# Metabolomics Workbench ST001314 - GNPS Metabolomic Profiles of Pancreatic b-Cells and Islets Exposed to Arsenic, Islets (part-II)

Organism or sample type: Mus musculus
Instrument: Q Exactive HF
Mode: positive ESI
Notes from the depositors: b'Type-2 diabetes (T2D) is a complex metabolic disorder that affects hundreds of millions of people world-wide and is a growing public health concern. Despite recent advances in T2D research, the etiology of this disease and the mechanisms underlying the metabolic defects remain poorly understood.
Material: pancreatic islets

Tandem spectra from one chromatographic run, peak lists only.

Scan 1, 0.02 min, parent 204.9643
83.9284 41
84.9596 257
90.9474 40
98.9867 68
102.9694 70
116.9975 52
121.1007 73
144.9917 135
145.9662 47
154.9330 47
158.9957 89
163.0030 325
163.9758 64
164.0397 157
172.9447 91
172.9855 104
175.0018 98
176.9808 109
177.0108 48
177.9559 153
181.0112 50
186.9313 76
186.9642 71
186.9978 91
190.9563 57
190.9958 999
191.9712 97
192.9648 75

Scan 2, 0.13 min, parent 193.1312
56.9650 252
72.9371 192
84.9592 702
90.9480 297
100.9910 388
102.9701 193
116.9752 383
118.9431 236
128.9558 159
128.9861 280
130.9548 141
132.9713 859
135.0440 880
136.9536 328
146.9687 477
146.9969 343
147.9668 320
148.9642 231
150.9796 300
160.9640 445
164.9799 827
165.0101 911
165.9767 261
174.9913 430
178.9595 999
179.9577 238
183.0188 360
193.1288 539

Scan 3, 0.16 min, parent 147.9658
52.0678 14
53.9391 16
78.9970 21
84.9597 999
88.9527 36
97.0074 39
102.9702 165
103.9387 31
106.9916 48
111.0233 159
120.0442 22
120.9807 49
121.0099 22
121.0269 76
121.9503 32
124.9735 14
125.0022 115
130.0288 23
139.0181 40

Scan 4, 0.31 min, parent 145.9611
84.9596 999
88.0758 22
88.9523 23
93.0126 14
97.0074 53
102.9701 180
103.9398 20
106.9917 54
111.0227 150
120.0453 23
120.9803 43
121.0095 26
121.0265 87
121.9498 20
125.0022 91
127.9201 14
130.0293 27
139.0182 38

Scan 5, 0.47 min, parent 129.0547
68.9823 26
83.0089 25
83.0492 16
84.0437 31
84.9599 66
86.9927 48
92.9499 59
101.0198 257
102.0197 13
105.0035 91
115.0153 30
119.0304 999
120.0311 83
123.0138 21

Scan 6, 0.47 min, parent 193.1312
56.9649 201
58.0651 99
84.9597 999
86.9928 95
90.9473 108
100.9911 483
102.9698 127
105.0026 144
118.9422 88
119.0012 134
128.9864 286
132.9688 197
135.0436 459
146.9690 145
146.9937 344
147.0221 540
147.0505 122
147.9666 102
160.9638 99
164.9823 244
165.0059 975
165.0345 110
174.9741 239
174.9885 191
175.0226 112
178.9539 538
179.9540 137
183.0189 459

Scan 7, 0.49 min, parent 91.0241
58.9979 57
70.9975 71
72.9372 999
77.0081 81

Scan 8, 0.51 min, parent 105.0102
68.9822 999
69.9834 102
86.9926 719
87.9931 71

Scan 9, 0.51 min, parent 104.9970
68.9821 999
69.9826 43
86.9926 732
87.9937 36

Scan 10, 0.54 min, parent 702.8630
90.9766 406
158.9640 435
226.9512 999
227.9547 23
294.9385 71
362.9261 275
430.9135 108

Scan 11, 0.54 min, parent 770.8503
90.9766 407
158.9639 473
158.9864 11
226.9511 999
226.9899 23
227.9541 20
294.9386 56
362.9257 294
363.9299 11
430.9132 186
498.9009 23

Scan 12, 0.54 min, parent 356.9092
73.9419 20
90.9766 999
220.9345 976
243.9854 28
288.8531 14
288.9214 544

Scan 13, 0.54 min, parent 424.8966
90.9766 993
106.9507 30
220.8624 20
220.9343 999
220.9763 24
230.8706 19
288.9213 757
288.9940 35
418.4176 19

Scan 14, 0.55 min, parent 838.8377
90.9765 334
158.9639 447
226.9511 999
227.9543 20
294.9386 63
362.9256 304
430.9129 320
431.9123 12
498.9001 52
566.8850 23

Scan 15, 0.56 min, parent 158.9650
90.9766 999
91.9800 873
92.9810 169

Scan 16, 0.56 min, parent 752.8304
90.9766 386
106.9505 464
108.9491 17
122.9244 325
124.9224 29
158.9641 470
174.9379 323
190.9116 59
191.0776 15
226.9512 935
227.9527 26
242.9252 999
243.9290 27
244.9249 44
258.8992 150
294.9404 41
310.9123 79
362.9260 257
378.8999 246
394.8707 24
430.9135 217
446.8866 177
462.8612 21
498.8999 50
514.8777 55
566.8931 53
582.8630 43
634.8710 21

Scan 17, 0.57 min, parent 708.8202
80.9478 52
90.9766 159
96.9217 440
106.9504 209
112.8961 18
122.9246 33
158.9638 151
164.9202 416
174.9376 134
186.9118 34
216.9220 120
226.9510 243
232.9016 999
242.9249 414
254.8987 99
300.8941 587
310.9122 37
322.8859 99
352.8978 63
362.9280 30
368.8774 486
378.8986 49
390.8752 32
420.8817 27
436.8667 323
458.8594 40
504.8568 106
526.8435 18

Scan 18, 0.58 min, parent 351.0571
164.9215 118
177.0242 73
219.0739 99
283.0693 999
283.1353 75
293.0257 117
315.0035 509
333.0192 199
345.9769 55

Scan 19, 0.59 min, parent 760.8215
164.9281 11
221.1762 16
261.0878 146
262.0867 21
263.0868 16
277.0586 17
283.0697 999
284.0729 245
285.0679 122
299.0441 45
417.8567 14
425.0077 15
521.1630 56
522.1698 87
523.1633 48
543.1560 64
663.0982 21
747.6140 11

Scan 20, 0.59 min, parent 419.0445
167.1557 13
169.9860 21
220.7709 19
261.0881 32
283.0694 210
284.0725 15
299.0435 999
300.0477 53
301.0453 22
400.9785 58
416.9452 22

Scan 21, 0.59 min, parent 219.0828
80.9463 204
82.9443 337
103.0475 190
120.9666 549
154.9424 495
172.9515 999
180.9043 367
190.9621 499
200.9486 242
203.1426 460
219.0839 541

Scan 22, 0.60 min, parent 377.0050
164.9302 20
199.9923 25
216.8491 67
261.0883 719
261.1435 17
262.0869 21
279.0478 27
283.0696 999
284.0702 38
341.0248 112

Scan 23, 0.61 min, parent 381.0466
157.1338 18
164.9296 101
240.1086 10
261.0876 699
262.0902 26
283.0695 999
284.0724 36
285.0686 11

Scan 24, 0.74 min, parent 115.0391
55.0182 16
69.0338 14
69.0704 26
70.0652 999
87.0440 20
87.0552 14
88.0759 27
97.0286 10
98.0965 14
115.0361 11

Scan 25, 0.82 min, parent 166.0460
84.9596 999
88.9526 15
90.9479 15
102.9701 182
103.9385 17
104.9481 25
104.9635 18
105.9656 19
106.9639 28
106.9908 16
111.0234 36
116.9864 11
120.9806 53
121.0072 28
125.0020 32
130.9642 23
134.9967 13
139.0174 56
143.1183 11
147.9657 15
148.0361 11
148.9757 126
157.0406 17
166.0481 13

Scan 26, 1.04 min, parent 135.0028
84.9597 999
87.1000 294

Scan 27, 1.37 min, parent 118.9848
84.9596 999
93.0448 123
99.3315 18
102.9710 49

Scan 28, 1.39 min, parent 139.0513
74.0964 999
90.9025 43
93.9356 48
96.0786 48
99.0036 47
112.9663 46
113.0185 246
114.0882 198
122.0428 530
130.9816 154

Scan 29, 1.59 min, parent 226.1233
55.9010 26
90.9772 128
91.8623 26
113.0317 24
134.0901 213
135.0648 33
135.0966 79
136.0693 108
144.9989 28
153.1063 29
161.0755 30
161.1015 95
162.0837 403
163.0913 159
179.1113 470
180.1176 999
181.1196 34
181.9159 59
199.0077 39
199.9290 29
208.1118 28
208.9580 76
212.9629 108
226.1227 312

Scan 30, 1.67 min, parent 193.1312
56.9651 195
72.9376 184
84.9595 789
90.9481 233
100.9907 434
105.9589 200
116.9748 391
118.9424 154
128.9557 140
128.9869 192
132.9717 696
135.0443 999
136.9533 211
146.9681 413
146.9972 476
147.9648 195
148.9645 161
150.9790 318
160.9675 436
164.9812 836
165.0082 942
165.9787 152
174.9595 137
174.9914 616
178.9587 785
179.9556 175
183.0185 428
193.1280 402

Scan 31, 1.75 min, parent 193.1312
56.9653 74
58.0656 156
84.9597 319
90.9479 95
100.9909 231
102.9710 57
105.9584 65
116.9748 167
118.9435 72
119.0027 60
128.9862 92
132.9722 378
135.0442 999
136.9532 74
146.9689 216
146.9974 208
147.9668 130
148.9651 81
150.9801 129
160.9669 198
164.9802 383
165.0089 347
165.9776 102
174.9922 182
175.0249 55
178.9598 358
183.0185 155
193.1279 183

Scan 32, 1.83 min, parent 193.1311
56.9649 82
58.0654 108
72.9374 58
84.9598 436
90.9473 80
100.9910 160
116.9747 153
118.9432 98
128.9558 60
128.9857 52
132.9697 254
135.0440 999
136.9529 95
146.9675 194
146.9964 185
147.9664 111
148.9653 89
150.9759 96
160.9637 130
164.9801 379
165.0091 363
174.9910 155
175.0269 77
178.9580 337
179.0128 61
179.9582 88
183.0184 160
193.1283 195

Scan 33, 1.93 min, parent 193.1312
56.9651 152
58.0650 137
72.9373 172
84.9597 693
90.9470 256
100.9905 435
102.9705 135
116.9747 348
118.9421 238
128.9859 196
132.9717 632
135.0439 999
136.9531 211
146.9679 462
146.9925 426
147.9660 251
148.9639 229
150.9789 264
160.9667 450
164.9805 716
165.0096 757
165.9774 188
174.9570 136
174.9910 421
178.9509 588
179.9561 182
183.0174 351
193.1281 462

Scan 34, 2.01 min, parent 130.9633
70.9418 16
71.9524 11
84.9595 464
86.0963 999
88.0752 21
88.9523 27
102.9697 89
116.9659 47
120.9793 36

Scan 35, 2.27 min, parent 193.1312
56.9651 137
84.9599 743
90.9473 193
100.9911 391
105.9586 150
116.9745 389
118.9426 193
119.0022 145
128.9856 214
132.9709 999
134.9850 161
135.0435 796
136.0620 354
146.9677 469
146.9965 466
147.9662 218
148.9653 248
150.9794 275
160.9675 507
164.9805 816
165.0101 800
165.9767 211
174.9907 386
178.9570 607
178.9730 493
179.9546 164
183.0176 361
193.1278 346

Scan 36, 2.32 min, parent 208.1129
84.9597 35
134.0903 10
135.0959 80
144.9594 8
144.9909 11
160.9356 11
161.1004 53
162.1074 564
162.9697 10
163.0018 18
163.1111 28
164.1237 10
172.9417 9
178.9485 30
189.0963 14
190.0998 8
190.9488 33
190.9955 36
193.8671 7
208.1124 999

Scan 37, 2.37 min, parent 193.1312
56.9648 129
58.0651 137
72.9371 174
84.9598 528
90.9473 290
100.9914 377
116.9752 556
118.9426 178
128.9567 172
128.9863 199
132.9711 999
134.9850 136
135.0439 957
136.9529 186
146.9679 408
146.9961 332
147.9662 259
148.9650 269
150.9788 337
160.9667 561
164.9807 772
165.0074 767
174.9908 231
178.9562 581
178.9730 409
179.9561 202
183.0175 315
193.1280 361

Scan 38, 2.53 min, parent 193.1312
58.0653 142
84.9597 393
90.9475 141
100.9908 199
105.9583 176
116.9752 450
118.9422 91
123.9679 93
128.9859 100
130.9538 97
132.9708 820
134.9857 105
135.0439 999
136.9520 83
146.9677 274
146.9968 235
147.9649 225
148.9648 207
150.9805 226
160.9665 455
164.9803 476
165.0087 357
165.9767 132
174.9911 175
178.9733 493
182.9855 104
183.0181 180
193.1284 236

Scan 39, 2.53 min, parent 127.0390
57.0451 28
81.0337 30
81.0698 42
82.0647 44
90.9028 21
95.0084 64
97.0076 44
99.0032 257
109.0278 70
109.0647 27
111.0228 50
113.0187 999
114.0206 22
116.9647 29
127.0356 691

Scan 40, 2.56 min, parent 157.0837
78.9498 85
84.9596 591
88.9525 999
91.9403 224
92.9004 93
92.9484 202
94.9547 55
97.0647 61
102.9701 244
106.9628 169
108.9426 51
110.9584 64
112.9660 315
114.9708 254
115.9698 157
120.9423 66
120.9799 104
124.9261 56
124.9733 67
128.9866 421
129.9857 251
138.9544 151
139.0750 60
142.9375 106
143.0013 301
144.0009 176
155.0014 101
157.0846 98

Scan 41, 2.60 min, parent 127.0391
57.0443 32
80.9924 31
81.0688 43
82.0650 36
95.0080 52
97.0069 43
99.0033 223
109.0272 72
109.0636 21
110.0233 22
111.0219 46
113.0188 999
127.0355 605

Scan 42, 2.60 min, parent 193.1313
58.0655 167
72.9373 105
84.9594 333
90.9481 126
100.9909 196
105.9584 131
116.9756 485
123.9695 103
128.9861 127
132.9710 847
134.9855 129
135.0441 999
136.9534 119
146.9686 279
146.9966 242
147.9662 218
148.9646 231
150.9811 245
160.9666 412
164.9802 453
165.0090 417
165.9774 119
174.9912 152
176.0712 104
177.9574 89
178.9736 451
183.0187 160
193.1293 203

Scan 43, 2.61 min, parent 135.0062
84.9597 999
102.9709 33

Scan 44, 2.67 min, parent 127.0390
57.0444 21
80.0596 14
80.9920 32
81.0695 25
82.0648 34
95.0082 48
97.0066 33
99.0032 205
109.0271 73
110.0212 19
111.0222 45
113.0189 999
114.0199 17
127.0352 627

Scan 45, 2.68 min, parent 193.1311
58.0651 139
72.9372 98
84.9595 254
87.9470 63
90.9476 108
100.9905 161
103.9387 81
105.9581 139
116.9760 405
118.9422 73
123.9690 82
130.9538 83
132.9705 865
134.9845 117
135.0439 999
146.9675 202
146.9963 178
147.9663 184
148.9638 218
148.9885 63
150.9821 225
160.9649 466
164.9804 351
165.0077 298
165.9764 131
174.9908 127
178.9735 413
183.0181 113

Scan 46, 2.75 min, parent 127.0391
53.0383 15
57.0445 25
80.9919 24
81.0696 17
82.0643 39
84.0439 17
84.0794 17
95.0078 39
97.0060 40
99.0032 224
100.0741 19
109.0271 51
110.0218 18
111.0219 37
113.0187 999
125.0362 16

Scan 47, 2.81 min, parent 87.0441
60.0444 39
69.0700 85
70.0653 57
71.0125 75
87.0442 999

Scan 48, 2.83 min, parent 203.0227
56.9654 34
62.0602 17
84.9599 38
86.0965 33
102.0918 43
103.0952 37
127.0070 27
144.9968 29
149.0687 14
152.9867 43
158.9902 23
170.9951 301
171.0642 54
173.0051 45
174.9842 80
175.0468 21
185.0065 76
189.0040 999

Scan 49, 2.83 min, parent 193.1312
58.0654 145
84.9599 172
87.9468 57
90.9480 104
100.9912 95
103.9396 75
105.9587 114
116.9754 311
118.9431 54
123.9692 82
125.9613 60
132.9708 608
134.9856 85
135.0441 999
146.9677 173
146.9959 98
147.9655 123
148.9647 137
150.9813 178
159.0132 67
160.9655 310
164.9807 245
165.0083 217
165.9769 86
174.9906 61
178.9737 299
183.0192 75
193.1303 132

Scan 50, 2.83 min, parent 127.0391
57.0445 15
80.9924 41
81.0691 25
82.0645 36
95.0076 50
97.0065 37
99.0034 185
109.0275 54
110.0596 16
111.0229 38
113.0188 999
127.0352 607

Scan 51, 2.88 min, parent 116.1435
56.9650 22
70.0652 25
71.9518 35
74.0963 38
84.9596 999
88.0754 31
102.9701 167
116.1433 126
